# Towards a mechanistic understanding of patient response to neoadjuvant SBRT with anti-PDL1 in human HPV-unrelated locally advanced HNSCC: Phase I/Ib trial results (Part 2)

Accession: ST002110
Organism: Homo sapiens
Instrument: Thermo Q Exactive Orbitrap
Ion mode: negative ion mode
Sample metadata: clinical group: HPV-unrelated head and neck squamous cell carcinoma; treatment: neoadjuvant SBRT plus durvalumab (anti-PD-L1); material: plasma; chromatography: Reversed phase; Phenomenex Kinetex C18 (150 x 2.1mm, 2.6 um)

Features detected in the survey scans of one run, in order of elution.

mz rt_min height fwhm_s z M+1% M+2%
177.859 4.70 7.3e3 4 - - -
160.938 4.70 6.6e3 6 - - -
165.077 4.70 6.1e3 16 - - -
180.972 4.70 5.9e3 8 - - -
154.013 4.70 5.5e3 10 - - -
133.013 4.70 5.5e3 19 - - -
158.046 4.70 5.3e3 12 - - -
145.024 4.70 5.2e3 4 - - -
158.089 4.70 5.0e3 9 - - -
141.984 4.70 4.7e3 7 - - -
109.022 4.70 4.0e3 5 - - -
131.035 4.71 1.7e4 5 - - -
117.019 4.71 8.0e3 5 - - -
124.003 4.71 5.6e3 12 - - -
133.922 4.71 4.3e3 6 - - -
125.927 4.71 4.3e3 4 - - -
145.014 4.72 8.4e3 30 - - -
196.901 4.72 5.2e3 6 - - -
145.097 4.74 5.4e3 6 - - -
126.934 4.74 4.3e3 6 - - -
162.055 4.75 4.9e3 8 - - -
119.945 4.75 4.1e3 4 - - -
176.935 4.75 3.7e3 5 - - -
158.071 4.76 4.2e3 4 - - -
111.038 4.77 4.9e3 5 - - -
157.024 4.77 4.7e3 11 - - -
155.035 4.77 4.0e3 4 - - -
190.887 4.79 5.9e3 9 - - -
173.056 4.79 5.6e3 16 - - -
161.937 4.79 5.3e3 6 - - -
156.954 4.79 4.9e3 7 - - -
166.025 4.79 4.9e3 10 - - -
181.072 4.79 4.7e3 7 - - -
131.035 4.80 1.4e4 3 - - -
137.071 4.80 4.6e3 17 - - -
131.045 4.81 1.1e4 15 - - -
172.061 4.81 4.8e3 10 - - -
202.902 4.81 4.4e3 10 - - -
110.071 4.82 5.6e3 3 - - -
391.021 4.82 4.2e3 3 - - -
196.072 4.82 4.2e3 8 - - -
209.067 4.83 5.4e3 26 - - -
177.859 4.83 5.0e3 10 - - -
163.050 4.83 4.3e3 9 - - -
131.035 4.84 1.6e4 4 - - -
134.023 4.84 4.5e3 4 - - -
126.943 4.84 3.8e3 11 - - -
174.066 4.86 6.7e3 11 - - -
148.039 4.86 5.3e3 6 - - -
96.031 4.86 5.3e3 5 - - -
164.082 4.86 4.8e3 4 - - -
144.065 4.86 4.3e3 7 - - -
79.016 4.87 5.0e3 9 - - -
201.904 4.87 4.3e3 5 - - -
125.928 4.88 5.6e3 2 - - -
168.077 4.88 5.3e3 13 - - -
126.863 4.88 4.2e3 6 - - -
145.097 4.88 4.0e3 7 - - -
131.035 4.89 1.4e4 3 - - -
163.025 4.89 4.9e3 18 - - -
202.072 4.90 5.4e3 5 - - -
212.849 4.90 5.2e3 7 - - -
186.077 4.90 3.8e3 4 - - -
131.045 4.91 7.6e3 5 - - -
86.006 4.91 5.7e3 25 - - -
102.001 4.91 4.6e3 7 - - -
106.016 4.92 4.6e3 9 - - -
164.034 4.94 3.1e3 5 - - -
180.972 4.96 4.4e3 6 - - -
124.954 4.96 4.0e3 4 - - -
131.035 4.96 1.4e4 5 - - -
126.934 4.96 4.6e3 2 - - -
143.035 4.97 5.5e3 10 - - -
96.031 4.97 4.6e3 3 - - -
163.039 4.97 3.6e3 3 - - -
